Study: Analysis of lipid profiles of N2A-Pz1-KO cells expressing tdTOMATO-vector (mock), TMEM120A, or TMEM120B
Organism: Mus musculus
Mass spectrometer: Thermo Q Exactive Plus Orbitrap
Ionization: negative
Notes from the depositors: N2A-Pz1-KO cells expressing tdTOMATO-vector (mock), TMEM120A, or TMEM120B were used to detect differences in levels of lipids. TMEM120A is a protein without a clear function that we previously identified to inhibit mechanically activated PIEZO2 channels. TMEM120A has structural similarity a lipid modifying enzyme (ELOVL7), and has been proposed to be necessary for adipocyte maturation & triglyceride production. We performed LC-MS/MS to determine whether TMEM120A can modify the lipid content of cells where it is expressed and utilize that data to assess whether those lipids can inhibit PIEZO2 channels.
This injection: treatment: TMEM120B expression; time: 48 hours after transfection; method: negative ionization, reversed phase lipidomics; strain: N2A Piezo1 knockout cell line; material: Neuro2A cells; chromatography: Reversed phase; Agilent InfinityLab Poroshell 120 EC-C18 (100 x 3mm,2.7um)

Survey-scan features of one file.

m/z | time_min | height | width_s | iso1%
810.7578 | 15.56 | 4.8e4 | 11 | 71
1012.7984 | 15.57 | 2.7e5 | 17 | 64
633.6557 | 15.57 | 1.6e5 | 21 | 52
801.6633 | 15.57 | 8.4e4 | 9 | 67
768.6388 | 15.60 | 8.3e4 | 11 | -
697.6367 | 15.60 | 7.2e4 | 11 | -
673.5926 | 15.60 | 6.5e4 | 9 | 51
791.6794 | 15.61 | 2.1e5 | 11 | 57
741.6175 | 15.61 | 1.1e5 | 10 | -
863.6962 | 15.62 | 1.2e5 | 9 | 70
827.6789 | 15.62 | 6.8e4 | 10 | 57
535.5365 | 15.64 | 9.0e4 | 10 | -
803.6731 | 15.64 | 6.7e4 | 9 | -
1038.8136 | 15.64 | 5.3e4 | 18 | 57
507.5144 | 15.65 | 8.7e4 | 12 | -
678.6785 | 15.65 | 6.6e4 | 11 | 46
765.7733 | 15.65 | 6.0e4 | 11 | -
723.6521 | 15.66 | 8.7e4 | 10 | 54
596.5260 | 15.66 | 5.4e4 | 12 | -
793.6163 | 15.67 | 7.6e4 | 9 | 70
645.6555 | 15.68 | 1.0e5 | 13 | -
818.7627 | 15.69 | 2.9e5 | 10 | 51
753.6646 | 15.70 | 5.1e4 | 11 | -
263.0353 | 15.71 | 7.3e4 | 93 | -
646.6588 | 15.71 | 5.5e4 | 13 | -
659.6709 | 15.71 | 1.8e5 | 15 | -
559.5461 | 15.71 | 6.9e4 | 11 | -
862.7906 | 15.72 | 6.5e4 | 16 | -
661.6868 | 15.73 | 3.4e5 | 14 | 54
647.6713 | 15.73 | 2.0e5 | 16 | 47
775.6154 | 15.73 | 1.1e5 | 59 | -
844.7803 | 15.74 | 1.2e5 | 10 | 65
660.6743 | 15.74 | 8.4e4 | 12 | -
535.5457 | 15.75 | 7.6e4 | 12 | -
1015.8175 | 15.76 | 2.0e5 | 18 | 41
776.6181 | 15.77 | 6.9e4 | 53 | -
735.5728 | 15.77 | 4.8e4 | 10 | 61
286.0392 | 15.78 | 4.8e4 | 16 | -
794.7630 | 15.79 | 5.2e4 | 10 | 60
1040.8291 | 15.80 | 3.3e5 | 18 | 64
1043.8041 | 15.80 | 5.1e4 | 17 | -
1014.8141 | 15.81 | 3.5e5 | 17 | -
743.6335 | 15.81 | 6.2e4 | 10 | 59
1017.7886 | 15.82 | 7.0e4 | 17 | 50
819.7102 | 15.84 | 8.1e4 | 12 | -
770.6543 | 15.84 | 6.2e4 | 10 | -
793.6950 | 15.85 | 3.7e5 | 10 | 58
257.2398 | 15.86 | 1.1e5 | 18 | -
725.6678 | 15.86 | 6.3e4 | 10 | 55
1113.5998 | 15.88 | 7.6e4 | 10 | -
675.7042 | 15.89 | 1.1e5 | 26 | 59
795.7019 | 15.89 | 6.0e4 | 10 | -
1066.8470 | 15.90 | 6.3e4 | 15 | 74
228.2050 | 15.90 | 5.0e4 | 227 | -
751.6852 | 15.90 | 4.9e4 | 12 | -
1114.6029 | 15.91 | 5.2e4 | 9 | -
846.7960 | 15.94 | 2.1e5 | 10 | 57
561.5618 | 15.97 | 1.8e5 | 11 | 46
938.7773 | 15.97 | 7.9e4 | 13 | -
701.7195 | 15.98 | 9.3e4 | 14 | -
897.7796 | 15.99 | 7.4e4 | 9 | 65
687.7039 | 15.99 | 5.9e4 | 17 | -
872.8112 | 15.99 | 5.3e4 | 10 | 64
937.7737 | 16.00 | 1.4e5 | 12 | -
923.7948 | 16.02 | 9.0e4 | 10 | 60
702.7229 | 16.02 | 5.2e4 | 16 | -
689.7199 | 16.03 | 1.1e5 | 19 | 58
703.7353 | 16.04 | 2.0e5 | 15 | 59
1042.8448 | 16.05 | 2.1e5 | 20 | 76
1068.8626 | 16.10 | 2.7e5 | 18 | 69
286.0392 | 16.10 | 6.4e4 | 12 | -
1045.8191 | 16.10 | 5.1e4 | 18 | 53
821.7259 | 16.11 | 2.1e5 | 11 | -
795.7109 | 16.11 | 1.1e5 | 9 | 59
1044.8509 | 16.11 | 5.3e4 | 17 | -
298.1563 | 16.13 | 6.9e4 | 151 | -
1070.8727 | 16.14 | 7.6e4 | 35 | -
822.7293 | 16.15 | 1.2e5 | 10 | -
1053.8881 | 16.16 | 9.2e4 | 10 | -
847.7434 | 16.17 | 8.6e4 | 10 | 59
285.2711 | 16.18 | 1.3e5 | 28 | -
1054.8912 | 16.19 | 6.4e4 | 11 | -
624.9195 | 16.19 | 5.8e4 | 425 | -
313.1646 | 16.20 | 6.4e4 | 132 | -
717.7507 | 16.23 | 8.4e4 | 25 | -
874.8269 | 16.23 | 6.8e4 | 11 | 67
900.8419 | 16.23 | 6.6e4 | 10 | -
966.8105 | 16.24 | 2.1e5 | 14 | 37
286.0390 | 16.25 | 5.6e4 | 3 | -
925.8103 | 16.26 | 1.4e5 | 9 | 55
965.8069 | 16.27 | 3.2e5 | 13 | -
951.8281 | 16.28 | 1.2e5 | 11 | -
591.6085 | 16.28 | 7.5e4 | 12 | 52
926.8570 | 16.29 | 9.0e4 | 9 | 58
286.0390 | 16.29 | 5.5e4 | 5 | -
201.1133 | 16.29 | 4.9e4 | 219 | -
952.8316 | 16.31 | 8.6e4 | 10 | 46
746.7849 | 16.31 | 6.8e4 | 19 | -
968.7816 | 16.31 | 5.1e4 | 10 | 61
743.7658 | 16.32 | 7.1e4 | 15 | -
744.7692 | 16.36 | 5.5e4 | 16 | -
731.7663 | 16.37 | 9.3e4 | 15 | 48
745.7817 | 16.39 | 1.2e5 | 17 | -
312.1719 | 16.40 | 1.7e5 | 436 | -
850.7624 | 16.41 | 1.7e5 | 10 | -
286.0391 | 16.41 | 5.6e4 | 5 | -
849.7591 | 16.43 | 2.7e5 | 11 | -
851.7655 | 16.44 | 5.7e4 | 9 | -
876.7777 | 16.45 | 8.8e4 | 11 | -
1096.8930 | 16.45 | 6.0e4 | 20 | -
875.7742 | 16.48 | 1.5e5 | 10 | -
286.0391 | 16.48 | 5.8e4 | 4 | -
902.8575 | 16.52 | 7.3e4 | 11 | 75
953.8435 | 16.55 | 1.2e5 | 10 | -
928.8727 | 16.57 | 2.0e5 | 11 | 68
954.8899 | 16.58 | 8.2e4 | 11 | -
993.8376 | 16.59 | 2.6e5 | 15 | 72
954.8474 | 16.59 | 7.4e4 | 11 | 38
286.0391 | 16.59 | 6.9e4 | 6 | -
955.8936 | 16.60 | 6.2e4 | 10 | -
979.8586 | 16.61 | 9.5e4 | 10 | -
787.8302 | 16.62 | 7.8e4 | 22 | -
773.8148 | 16.63 | 5.5e4 | 20 | -
980.8619 | 16.65 | 6.5e4 | 11 | -
286.0391 | 16.67 | 7.2e4 | 5 | -
788.8335 | 16.67 | 5.6e4 | 19 | -
396.1462 | 16.69 | 5.4e4 | 98 | -
429.0526 | 16.73 | 7.1e4 | 43 | -
286.0391 | 16.75 | 6.8e4 | 5 | -
877.7900 | 16.76 | 2.3e5 | 11 | 61
903.8052 | 16.80 | 1.3e5 | 11 | 65
200.9974 | 16.83 | 4.9e4 | 176 | -
931.8915 | 16.84 | 8.1e4 | 10 | -
930.8883 | 16.86 | 1.1e5 | 11 | -
1021.8684 | 16.87 | 7.6e4 | 16 | -
257.2399 | 16.90 | 1.3e5 | 233 | -
956.9060 | 16.91 | 9.9e4 | 11 | 66
286.0391 | 16.92 | 7.8e4 | 8 | -
1022.8718 | 16.94 | 6.0e4 | 12 | -
286.0391 | 17.00 | 7.8e4 | 4 | -
286.0390 | 17.06 | 8.5e4 | 5 | -
350.1253 | 17.06 | 7.3e4 | 261 | -
239.1290 | 17.11 | 9.7e4 | 12 | -
429.0537 | 17.11 | 6.9e4 | 30 | -
830.8469 | 17.12 | 5.0e4 | 11 | 65
286.0391 | 17.13 | 8.9e4 | 6 | -
829.8767 | 17.13 | 5.6e4 | 22 | -
905.8208 | 17.15 | 4.8e4 | 11 | -
958.9218 | 17.21 | 6.3e4 | 10 | -
429.0539 | 17.24 | 6.3e4 | 7 | -
452.0163 | 17.29 | 4.8e4 | 54 | -
429.0533 | 17.30 | 7.5e4 | 3 | -
286.0391 | 17.33 | 9.0e4 | 6 | -
429.0535 | 17.34 | 7.1e4 | 4 | -
479.3229 | 17.36 | 1.6e5 | 420 | -
239.1290 | 17.37 | 8.6e4 | 13 | 21
429.0524 | 17.39 | 8.0e4 | 11 | 31
286.0390 | 17.40 | 8.6e4 | 7 | -
619.9232 | 17.40 | 4.8e4 | 35 | -
417.3221 | 17.41 | 1.0e5 | 307 | -
285.2711 | 17.42 | 1.4e5 | 225 | -
233.1031 | 17.42 | 6.4e4 | 218 | -
1053.8876 | 17.43 | 6.2e4 | 9 | 77
315.2540 | 17.48 | 6.4e4 | 231 | 19
243.1795 | 17.48 | 6.1e4 | 117 | -
239.1290 | 17.50 | 9.5e4 | 10 | -
286.0390 | 17.50 | 7.8e4 | 4 | -
894.8554 | 17.50 | 5.8e4 | 11 | -
340.2103 | 17.50 | 1.1e5 | 13 | 18
858.8794 | 17.51 | 2.3e5 | 11 | 62
399.2516 | 17.51 | 1.2e5 | 26 | -
291.9887 | 17.51 | 5.9e4 | 357 | -
313.1915 | 17.51 | 4.9e4 | 14 | -
427.2829 | 17.52 | 1.1e5 | 23 | 38
921.8740 | 17.52 | 4.8e4 | 12 | 60
918.8998 | 17.53 | 1.9e5 | 12 | 66
292.0250 | 17.53 | 1.4e5 | 428 | -
368.2417 | 17.53 | 1.2e5 | 17 | -
341.2227 | 17.53 | 5.8e4 | 12 | -
341.0923 | 17.54 | 7.3e4 | 346 | -
315.0565 | 17.55 | 1.6e5 | 403 | -
207.0103 | 17.56 | 1.5e5 | 40 | -
286.0390 | 17.56 | 8.6e4 | 3 | -
239.0957 | 17.57 | 6.5e4 | 88 | -
429.0538 | 17.58 | 7.0e4 | 10 | -
342.0914 | 17.59 | 7.2e4 | 376 | -
623.9536 | 17.59 | 4.9e4 | 65 | -
389.2908 | 17.60 | 6.5e4 | 257 | 22
594.9635 | 17.63 | 8.4e4 | 319 | -
286.0390 | 17.64 | 1.0e5 | 6 | 13
429.0539 | 17.64 | 8.7e4 | 10 | -
239.1290 | 17.69 | 9.0e4 | 4 | -
286.0390 | 17.70 | 1.0e5 | 3 | -
343.2853 | 17.73 | 5.8e4 | 61 | -
239.1290 | 17.74 | 9.1e4 | 3 | -
270.2520 | 17.74 | 6.7e4 | 237 | -
467.2439 | 17.75 | 1.9e5 | 449 | -
286.0390 | 17.76 | 1.0e5 | 9 | -
239.1289 | 17.79 | 9.6e4 | 5 | -
277.1809 | 17.80 | 2.1e5 | 458 | -
